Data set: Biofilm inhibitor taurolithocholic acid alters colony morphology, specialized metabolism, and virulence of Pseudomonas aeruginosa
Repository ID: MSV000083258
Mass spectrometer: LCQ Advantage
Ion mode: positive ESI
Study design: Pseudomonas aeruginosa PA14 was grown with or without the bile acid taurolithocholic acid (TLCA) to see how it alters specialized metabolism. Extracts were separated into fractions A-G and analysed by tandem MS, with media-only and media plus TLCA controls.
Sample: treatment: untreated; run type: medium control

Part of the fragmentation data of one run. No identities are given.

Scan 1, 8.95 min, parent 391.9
{"mz": [149.0, 278.7, 166.7, 260.5, 112.8], "intensity": [100, 55, 52, 13, 5]}

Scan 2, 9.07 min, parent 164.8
{"mz": [132.9, 149.8, 104.9, 150.6, 131.6, 133.7, 117.7, 99.4, 146.5, 134.9, 88.7, 148.6, 153.4, 89.7, 135.7], "intensity": [100, 75, 67, 66, 51, 41, 32, 17, 14, 13, 12, 11, 11, 10, 4]}

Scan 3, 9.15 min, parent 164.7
{"mz": [133.7, 149.6, 132.8, 150.5, 131.5, 117.7, 100.5, 147.9], "intensity": [100, 81, 61, 44, 39, 22, 10, 6]}

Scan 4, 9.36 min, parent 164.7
{"mz": [149.4, 132.7, 131.8, 133.7, 135.1, 164.9, 110.9, 108.9, 106.9, 107.9, 117.6, 100.8, 115.8, 150.6, 119.6, 136.9, 73.6, 118.9, 146.3], "intensity": [100, 62, 48, 37, 31, 20, 11, 11, 11, 10, 10, 8, 7, 6, 6, 5, 5, 5, 5]}

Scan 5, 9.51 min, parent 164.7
{"mz": [131.9, 132.7, 149.6, 150.6, 133.8, 146.2, 103.7, 154.4, 119.7, 117.9, 58.8, 146.9], "intensity": [100, 78, 61, 46, 42, 33, 12, 12, 10, 10, 8, 4]}

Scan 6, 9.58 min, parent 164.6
{"mz": [150.4, 132.8, 149.7, 133.6, 131.7, 121.2, 119.7, 146.9, 104.8, 145.5, 155.9, 89.8], "intensity": [100, 63, 61, 33, 29, 19, 18, 12, 12, 10, 9, 4]}

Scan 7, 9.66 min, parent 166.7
{"mz": [152.5, 148.8, 119.9, 134.9, 104.9, 151.9, 120.9, 94.9, 109.2, 133.6], "intensity": [100, 77, 65, 65, 52, 44, 18, 5, 4, 4]}

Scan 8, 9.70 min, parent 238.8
{"mz": [162.9, 221.1, 223.5, 121.0, 238.9, 224.4, 194.2, 206.6, 219.7, 194.9], "intensity": [100, 35, 21, 18, 14, 13, 10, 6, 6, 5]}

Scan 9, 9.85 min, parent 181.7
{"mz": [167.6, 166.8, 162.7, 181.7, 112.7, 152.9, 104.6, 122.8, 119.7, 144.8, 108.9], "intensity": [100, 45, 44, 36, 20, 17, 16, 16, 11, 5, 4]}

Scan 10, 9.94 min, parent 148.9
{"mz": [116.6, 134.6, 129.9, 84.7, 130.8, 104.0, 120.5, 106.9], "intensity": [100, 31, 25, 21, 18, 8, 7, 6]}

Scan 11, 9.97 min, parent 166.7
{"mz": [150.9, 148.9, 152.4, 120.0, 104.8, 133.4, 166.5, 107.8, 94.9, 134.8, 138.0, 107.0, 138.7, 121.1], "intensity": [100, 99, 66, 56, 35, 28, 25, 20, 11, 10, 8, 7, 7, 4]}

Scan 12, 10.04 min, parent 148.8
{"mz": [116.6, 134.7, 133.8, 115.9, 120.7, 130.8, 132.6, 85.7, 72.8], "intensity": [100, 50, 18, 15, 9, 9, 6, 5, 5]}

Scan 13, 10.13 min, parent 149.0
{"mz": [116.8, 116.1, 134.7, 101.9, 129.9, 91.0, 133.5, 105.8, 117.4], "intensity": [100, 36, 27, 23, 19, 9, 6, 5, 4]}

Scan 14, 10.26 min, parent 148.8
{"mz": [116.7, 134.5, 115.8, 148.6, 130.9, 130.2], "intensity": [100, 31, 12, 7, 5, 5]}

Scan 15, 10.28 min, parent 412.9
{"mz": [413.0, 300.9, 398.6, 367.0, 406.6, 257.5, 188.8, 251.0, 348.4], "intensity": [100, 66, 30, 29, 17, 15, 7, 5, 3]}

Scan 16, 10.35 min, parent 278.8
{"mz": [149.0, 204.7, 229.7, 264.8, 259.7, 260.7, 250.5, 237.2, 69.0, 248.8, 142.8, 263.6, 220.0, 253.0], "intensity": [100, 88, 39, 35, 24, 22, 20, 14, 13, 12, 10, 8, 6, 6]}

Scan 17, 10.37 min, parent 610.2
{"mz": [354.7, 417.7, 555.7, 298.4, 372.7, 301.9, 386.7, 578.2, 268.9, 284.5, 370.0], "intensity": [100, 20, 16, 15, 13, 12, 9, 7, 6, 6, 5]}

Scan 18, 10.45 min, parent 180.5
{"mz": [162.8, 122.7, 134.2, 105.7, 82.7, 163.8, 104.8, 166.4], "intensity": [100, 45, 42, 15, 15, 9, 9, 5]}

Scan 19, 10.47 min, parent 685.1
{"mz": [428.8, 359.4, 358.3, 444.9, 298.3, 492.1, 342.3, 269.0, 429.8, 284.6, 354.9, 239.1, 666.9, 562.6, 324.8, 355.6, 446.6, 488.1, 266.8, 616.2, 340.4, 357.0], "intensity": [100, 85, 85, 43, 40, 35, 31, 30, 25, 22, 21, 15, 15, 12, 10, 10, 9, 7, 7, 6, 6, 5]}

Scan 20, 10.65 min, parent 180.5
{"mz": [162.8, 148.9, 163.6, 84.9, 147.8, 122.8, 106.0, 105.2, 168.8, 106.8, 137.8], "intensity": [100, 26, 21, 18, 13, 11, 10, 9, 9, 6, 5]}

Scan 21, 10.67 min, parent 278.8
{"mz": [149.0, 204.5, 166.9, 260.8, 235.1, 222.2, 236.2, 246.0, 261.5, 250.1, 232.4, 268.9, 279.1], "intensity": [100, 55, 31, 28, 19, 11, 9, 6, 6, 5, 5, 5, 4]}

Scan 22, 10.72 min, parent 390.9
{"mz": [149.0, 278.7, 166.8, 260.5], "intensity": [100, 78, 58, 15]}

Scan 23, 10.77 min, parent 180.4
{"mz": [163.0, 162.3, 82.6, 100.9, 104.9, 149.2, 121.1, 124.8, 165.3], "intensity": [100, 91, 21, 19, 10, 10, 10, 9, 5]}

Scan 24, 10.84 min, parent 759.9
{"mz": [298.6, 503.8, 299.6, 428.7, 358.4, 282.4, 297.7, 266.9, 353.4, 429.9, 359.5, 505.0, 502.8, 432.1, 300.4, 416.0, 280.9, 589.0, 430.7, 265.1, 356.6, 414.7, 680.0, 536.7, 460.8, 446.3, 327.2, 576.4], "intensity": [100, 78, 57, 44, 36, 31, 30, 27, 26, 22, 21, 19, 18, 16, 16, 16, 14, 14, 9, 8, 8, 8, 8, 7, 7, 7, 6, 5]}

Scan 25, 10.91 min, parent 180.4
{"mz": [162.9, 122.8, 165.5, 105.8, 132.6, 163.8, 136.8], "intensity": [100, 70, 56, 23, 21, 11, 9]}

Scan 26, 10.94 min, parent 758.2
{"mz": [298.5, 502.7, 428.6, 281.1, 358.3, 267.0, 344.6, 414.8, 327.1, 282.9, 355.0, 312.6, 342.5, 686.4, 579.7, 325.1, 297.0, 537.5, 340.7], "intensity": [100, 38, 31, 22, 21, 19, 16, 12, 10, 8, 8, 7, 7, 6, 6, 6, 6, 5, 5]}

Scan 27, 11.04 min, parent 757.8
{"mz": [298.5, 502.9, 266.7, 428.7, 358.4, 344.4, 414.9, 588.0, 281.0, 282.6, 445.7, 740.3, 716.2, 712.9, 249.1, 327.0], "intensity": [100, 55, 38, 32, 23, 17, 13, 9, 9, 8, 8, 7, 5, 5, 5, 5]}

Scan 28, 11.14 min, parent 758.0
{"mz": [298.5, 358.5, 428.9, 280.8, 502.7, 282.1, 266.8, 312.6, 343.9, 414.7, 588.1, 246.7, 357.3, 344.7, 692.9, 282.7, 600.8], "intensity": [100, 62, 35, 24, 16, 13, 12, 11, 11, 11, 9, 6, 6, 5, 5, 5, 4]}

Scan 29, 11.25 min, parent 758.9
{"mz": [298.4, 502.8, 428.8, 358.5, 357.9, 299.6, 414.9, 281.0, 503.6, 297.1, 267.0, 344.4, 430.0, 283.7, 282.8, 490.2, 354.9, 726.6, 285.9, 313.7, 312.8, 659.3, 268.8, 558.9, 415.9, 372.8, 666.2, 589.1], "intensity": [100, 43, 28, 20, 20, 19, 18, 17, 15, 9, 9, 9, 9, 9, 7, 7, 7, 7, 6, 5, 5, 5, 4, 4, 4, 4, 4, 4]}

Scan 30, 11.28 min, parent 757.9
{"mz": [298.8, 502.7, 358.5, 428.9, 298.2, 415.0, 266.5, 344.2, 281.0, 282.4, 357.3, 312.5, 297.5, 552.8, 341.0, 296.7, 354.9, 559.8, 721.4, 630.2], "intensity": [100, 73, 57, 52, 47, 44, 27, 26, 25, 19, 14, 12, 12, 9, 9, 8, 6, 6, 6, 4]}
